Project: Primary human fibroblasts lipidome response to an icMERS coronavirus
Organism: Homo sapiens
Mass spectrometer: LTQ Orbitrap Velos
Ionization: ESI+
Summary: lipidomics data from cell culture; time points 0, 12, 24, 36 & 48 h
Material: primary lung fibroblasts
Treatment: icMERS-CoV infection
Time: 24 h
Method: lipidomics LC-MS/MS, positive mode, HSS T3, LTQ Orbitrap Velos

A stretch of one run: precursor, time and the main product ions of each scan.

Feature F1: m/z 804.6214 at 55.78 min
183.9944, 12.7
605.6229, 35.0
619.6423, 89.1
621.5731, 15.9
622.6277, 2.4
663.7051, 11.9
744.6497, 3.0
745.5743, 69.8
746.6484, 100.0
761.5903, 2.4
786.8228, 3.0
787.8409, 2.5

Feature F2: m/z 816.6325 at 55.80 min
184.0097, 68.2
184.9743, 2.4
550.4164, 9.3
631.0482, 4.1
631.6951, 100.0
675.7437, 4.3
718.6373, 2.2
756.6454, 2.1
757.6796, 10.1
758.7242, 3.4
773.6827, 2.4
798.8751, 4.1

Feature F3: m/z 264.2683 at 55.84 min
82.1002, 43.3
86.1104, 3.7
109.1029, 5.8
120.9901, 22.5
132.0629, 90.3
133.0687, 100.0
135.0756, 6.7
147.0676, 15.6
165.1202, 5.9
180.0222, 11.5
202.1954, 5.2
223.0023, 5.5
247.1793, 13.3

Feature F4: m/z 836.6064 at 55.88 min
184.0042, 100.0
184.9868, 20.2
186.0043, 8.9
651.6093, 12.2
754.7524, 3.0
776.7627, 2.3
777.6589, 2.9

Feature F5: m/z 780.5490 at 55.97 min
184.0199, 11.8
597.6233, 20.7
639.6337, 98.9
640.4044, 2.4
721.5874, 100.0

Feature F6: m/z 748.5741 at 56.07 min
184.0155, 100.0
185.0052, 26.5
186.0085, 6.2
364.2952, 12.7
385.3087, 6.1
607.6283, 2.1
623.7144, 2.2
624.6243, 5.0
704.6000, 4.7
705.6140, 9.5
730.6445, 3.4

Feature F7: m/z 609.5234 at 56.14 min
133.0193, 5.0
145.0789, 7.1
147.0240, 4.8
149.1798, 6.7
157.0837, 6.6
161.0958, 7.8
163.0531, 4.7
171.0905, 7.9
175.1107, 7.7
185.1226, 4.9
189.1539, 8.2
201.0616, 6.2
203.1083, 12.2
205.1180, 5.8
213.1322, 7.1
227.0850, 7.1
267.2202, 10.3
269.2101, 22.0
271.2715, 6.1
277.2401, 6.8
279.2122, 98.5
281.2136, 7.1
285.1644, 20.3
287.2936, 24.4
303.3037, 4.5
305.2958, 72.5
355.1902, 36.2
459.5114, 4.8
517.5795, 23.0
535.6504, 18.8
551.5761, 10.7
553.4332, 7.1
555.6638, 4.6
573.5656, 10.5
591.5100, 100.0
592.4965, 20.2

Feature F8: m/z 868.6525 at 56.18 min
184.0993, 5.4
354.4302, 2.3
490.4850, 4.5
600.4868, 3.8
612.3488, 3.5
682.9191, 4.8
683.7659, 100.0
727.7993, 7.6
808.6984, 19.7
809.7267, 12.9
810.7442, 53.3
850.5662, 4.7

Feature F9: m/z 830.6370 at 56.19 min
124.9995, 2.3
146.9817, 41.7
184.0733, 80.3
185.0768, 2.6
339.2906, 2.3
625.5181, 18.1
647.4997, 100.0
771.4927, 15.5

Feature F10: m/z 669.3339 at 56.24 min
277.3011, 11.8
295.3074, 99.3
340.0406, 34.9
650.7658, 9.1
652.2698, 100.0

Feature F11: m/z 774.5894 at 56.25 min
184.0266, 100.0
185.0097, 21.0
186.0065, 4.7
390.4062, 3.0
632.6566, 4.4
633.6364, 2.2
649.7086, 3.2
650.6694, 6.4
730.6219, 23.4
731.6943, 10.1

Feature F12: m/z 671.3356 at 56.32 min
193.1244, 2.6
277.3031, 8.0
278.3087, 2.5
279.2390, 2.9
295.2714, 69.5
296.3341, 24.3
297.3491, 28.1
340.0771, 13.2
341.0466, 8.7
342.0378, 24.0
651.6716, 3.1
652.6554, 2.2
653.5735, 29.9
654.3477, 100.0

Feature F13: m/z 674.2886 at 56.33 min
283.2940, 2.6
296.3505, 2.7
311.2708, 15.0
336.2509, 5.9
339.3433, 3.6
362.3484, 5.4
364.2959, 100.0
390.4352, 3.9
392.3697, 3.0
557.7659, 2.2
614.4711, 2.2
627.5735, 2.7
655.9095, 4.9
656.7151, 22.8
657.6454, 11.6

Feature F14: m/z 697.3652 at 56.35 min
185.0767, 2.2
186.1007, 3.2
311.2665, 12.9
322.2293, 2.5
340.2698, 3.0
372.3860, 3.9
385.4237, 2.2
440.4837, 5.0
469.4837, 2.3
533.5890, 2.1
551.8145, 2.7
570.6723, 2.4
571.6993, 4.8
572.6756, 17.9
573.6008, 21.9
577.6785, 13.0
580.9040, 2.1
588.3780, 2.5
599.6425, 100.0
600.5132, 2.1
609.5488, 2.1
637.6677, 3.6
638.7324, 6.0
639.6637, 4.6
640.5842, 4.5
641.6680, 2.5
653.6398, 7.2
654.7588, 4.8
672.5201, 2.4
679.0081, 8.5
679.7993, 18.6
680.5436, 9.1
688.6816, 2.5

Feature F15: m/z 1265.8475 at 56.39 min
451.7120, 10.6
539.5523, 7.6
547.5463, 13.3
576.6494, 10.0
606.4580, 6.0
613.4004, 8.5
615.7323, 18.0
616.8018, 10.3
617.8818, 23.8
618.8322, 7.6
623.7859, 17.3
631.2363, 59.3
632.7437, 61.7
633.7935, 38.5
634.7609, 30.6
701.3810, 6.6
772.7954, 14.0
776.8602, 5.7
796.6271, 8.7
812.7918, 50.3
851.7028, 7.3
896.2202, 8.1
956.0616, 22.0
956.8596, 81.2
958.4229, 100.0
959.0263, 86.7
974.7717, 22.0
1028.5012, 19.5
1092.6517, 7.2
1203.8048, 23.5
1206.0566, 11.3
1220.2205, 32.4
1229.8420, 18.1
1234.0861, 23.2
1245.1604, 15.7
1247.9817, 36.1

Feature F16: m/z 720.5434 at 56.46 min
183.9921, 100.0
184.9621, 16.3
577.7158, 3.1
578.6017, 19.8
579.5848, 12.9

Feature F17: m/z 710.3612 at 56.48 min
184.0930, 12.2
185.1279, 5.0
290.2221, 2.2
350.4001, 9.0
441.4814, 2.9
466.5579, 2.1
482.6904, 2.3
530.6750, 11.1
547.8403, 2.4
549.4584, 3.4
561.9312, 2.5
563.8039, 8.2
564.7824, 2.1
585.6052, 100.0
586.6649, 67.0
611.7491, 5.1
612.7443, 4.1
636.6173, 2.3
647.9348, 2.4
652.8367, 4.6
653.6812, 8.6
654.8124, 4.8
657.6741, 2.4
664.7184, 3.7
665.6862, 6.8
667.6879, 10.2
691.9086, 8.6
692.8016, 11.6
693.7845, 7.7
701.2016, 2.9

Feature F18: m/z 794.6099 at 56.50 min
184.0100, 50.4
184.9843, 2.3
264.2338, 5.7
611.5722, 3.2
614.6854, 9.1
632.7062, 2.5
651.6944, 2.6
652.6740, 13.2
653.6258, 100.0
735.5162, 15.1

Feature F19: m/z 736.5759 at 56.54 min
124.9998, 4.3
184.0734, 100.0
185.0768, 24.9
186.0775, 10.5

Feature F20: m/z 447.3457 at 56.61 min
85.0735, 22.2
99.0754, 17.3
141.0769, 83.9
148.9973, 7.6
289.1347, 100.0
307.2377, 40.4
431.1589, 4.1

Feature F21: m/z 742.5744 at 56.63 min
184.0117, 100.0
502.4121, 4.3
600.6580, 5.3
601.6299, 53.0
681.6085, 2.6
682.5861, 29.8
683.5803, 17.4
698.5502, 16.3
699.5833, 11.6

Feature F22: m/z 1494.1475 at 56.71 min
734.6896, 89.6
748.7198, 14.8
760.7026, 100.0
774.7060, 14.6
917.7701, 5.6
943.7642, 6.3
1435.2361, 5.1

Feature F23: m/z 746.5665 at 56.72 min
184.0322, 100.0
184.9441, 5.1
603.6478, 8.8
604.7341, 21.1
605.6776, 94.4

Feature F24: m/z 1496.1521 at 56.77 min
734.7260, 66.0
735.7287, 92.4
736.6930, 41.8
748.7245, 9.1
749.7340, 14.3
750.7114, 7.8
760.7578, 61.2
761.7261, 100.0
762.7059, 50.5
774.7137, 9.0
775.7295, 15.4
776.7455, 7.2
917.7826, 2.1
918.7578, 5.1
919.8085, 3.4
943.8191, 2.7
944.7920, 6.0
945.8732, 3.4
1436.3137, 3.4
1437.2706, 7.7

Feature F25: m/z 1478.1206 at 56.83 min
718.6714, 100.0
719.6866, 80.3
732.6713, 10.9
733.6976, 8.3
734.6852, 7.0
735.6113, 4.2
744.7161, 9.6
745.7009, 8.0
760.6696, 60.7
761.6906, 57.7
774.6686, 12.7
775.6954, 12.0
901.8251, 2.3
902.7799, 2.6
943.7620, 7.6
944.7861, 9.9
1420.1814, 9.0

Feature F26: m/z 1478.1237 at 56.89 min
717.9397, 6.3
718.7067, 100.0
732.6848, 11.5
734.6423, 7.3
744.7314, 9.5
760.6801, 71.0
761.6512, 2.6
774.7089, 16.8
901.7395, 3.9
943.7694, 8.7
1419.2915, 6.2

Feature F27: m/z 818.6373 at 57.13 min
184.0363, 77.4
552.5114, 3.6
633.7368, 29.7
635.7044, 2.3
677.7744, 33.3
758.8896, 5.2
759.6936, 27.0
760.7609, 100.0
800.9819, 3.6

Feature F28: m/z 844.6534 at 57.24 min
184.0316, 25.3
185.0321, 2.4
504.3897, 4.0
587.6696, 2.9
588.5556, 4.9
657.7742, 6.7
659.7148, 100.0
661.8468, 6.3
703.7786, 75.3
784.8116, 10.3
785.6973, 56.7
786.7832, 88.0
826.9365, 8.6

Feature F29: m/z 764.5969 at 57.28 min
124.9997, 8.9
127.0041, 3.0
184.0734, 100.0
185.0770, 40.3
186.0777, 40.3
187.0812, 9.3

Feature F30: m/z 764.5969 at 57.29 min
184.0460, 100.0
185.0343, 60.2
186.0207, 58.8
187.1009, 13.6
378.3947, 10.4
387.3322, 4.7
404.4182, 2.5
480.4481, 2.1
623.7172, 4.9
705.7031, 4.7
746.7808, 7.8

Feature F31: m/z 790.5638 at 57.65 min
120.9659, 4.4
164.0082, 12.3
184.0733, 100.0
185.0769, 37.2
186.0776, 30.3
187.0813, 5.5
627.5335, 7.4
649.5164, 35.4
731.4992, 4.7
747.4937, 10.4

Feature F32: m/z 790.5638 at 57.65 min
184.0154, 85.3
185.0053, 30.1
185.9882, 24.3
186.9781, 4.4
404.3611, 2.9
605.6613, 100.0
649.6057, 47.7
667.6014, 2.9
731.6035, 20.6
747.5967, 47.3

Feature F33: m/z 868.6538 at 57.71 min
117.1014, 2.0
139.8579, 2.0
184.0733, 100.0
207.9972, 3.4
253.2484, 2.0
343.9318, 2.3
383.9209, 2.4
478.3210, 2.9
504.3457, 16.3
683.5989, 13.6
685.4167, 34.7
749.4983, 2.1

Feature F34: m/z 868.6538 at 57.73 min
184.1365, 4.9
504.4373, 13.5
510.5726, 2.3
578.3984, 2.4
586.4437, 8.0
603.8210, 2.7
683.7424, 100.0
685.5482, 17.5
686.5817, 3.4
727.7702, 3.0
770.5643, 2.2
783.8053, 5.5
808.7415, 11.8
809.5813, 18.6
810.7442, 49.9
825.6116, 2.0
850.7421, 3.7

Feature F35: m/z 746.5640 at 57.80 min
184.0332, 88.6
184.9482, 5.4
577.7399, 2.4
603.6783, 8.2
604.7101, 18.7
605.6865, 100.0

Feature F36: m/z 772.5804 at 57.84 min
184.0450, 100.0
184.9223, 3.6
603.6400, 3.9
629.7386, 8.2
630.7260, 19.6
631.6966, 74.9
712.6220, 4.6
713.6371, 5.3
729.6972, 4.4

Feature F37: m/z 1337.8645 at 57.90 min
552.7867, 26.8
578.6961, 5.0
606.7000, 17.3
630.7589, 11.5
631.7874, 10.9
675.0316, 17.5
722.6382, 12.0
760.6840, 19.2
761.6797, 6.7
768.6303, 6.0
770.6379, 10.4
786.7797, 72.9
787.4948, 9.8
793.0147, 13.6
794.5541, 8.0
954.9393, 44.2
970.9352, 37.3
971.8843, 100.0
972.9146, 25.1
973.9371, 5.4
1013.1421, 4.6
1055.8890, 33.0
1094.1523, 6.5
1103.9659, 5.9
1110.1044, 13.3
1117.0526, 44.5
1133.0443, 37.4
1133.9911, 36.5
1135.1434, 28.7
1157.9880, 12.9
1167.0499, 5.0
1174.9766, 4.5
1240.8134, 5.6
1242.5575, 17.2
1302.9976, 4.2
1320.0516, 64.4

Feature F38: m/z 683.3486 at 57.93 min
151.1210, 3.4
291.3376, 28.3
309.3196, 100.0
340.0718, 37.5
459.4143, 2.4
515.4790, 2.5
536.5900, 3.7
537.6915, 2.5
552.8834, 2.3
559.6251, 2.3
625.6624, 2.2
627.7268, 3.7
655.4660, 2.3
663.7488, 2.8
664.6642, 7.1
666.2415, 96.4
666.9576, 4.0

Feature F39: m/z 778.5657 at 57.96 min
294.3146, 2.3
295.3487, 2.3
385.3660, 19.9
386.3571, 35.3
387.3477, 19.4
389.3934, 18.2
390.3369, 48.6
392.3533, 73.2
393.3495, 100.0
394.3647, 46.1
637.7001, 5.2
759.6766, 16.3
760.7081, 39.5

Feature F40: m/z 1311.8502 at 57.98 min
546.4002, 15.2
553.9402, 8.7
561.3260, 8.0
604.7144, 52.6
606.4216, 7.3
625.7443, 5.8
672.6111, 8.9
690.6857, 12.2
735.8357, 10.7
760.8025, 54.2
761.9333, 4.5
767.1077, 10.6
774.1138, 6.1
776.7709, 7.2
782.7004, 5.4
786.7446, 15.7
787.7296, 68.2
810.7587, 34.9
824.6121, 9.4
861.7678, 8.4
928.7233, 41.4
946.1599, 9.0
971.5867, 36.5
1029.8146, 9.5
1050.7000, 4.3
1051.5732, 6.4
1057.5420, 11.2
1090.9531, 100.0
1091.8649, 4.7
1109.2919, 8.9
1148.8878, 22.4
1204.7306, 12.7
1224.0548, 9.3
1252.1930, 27.9
1293.1801, 47.4
1294.1868, 86.8
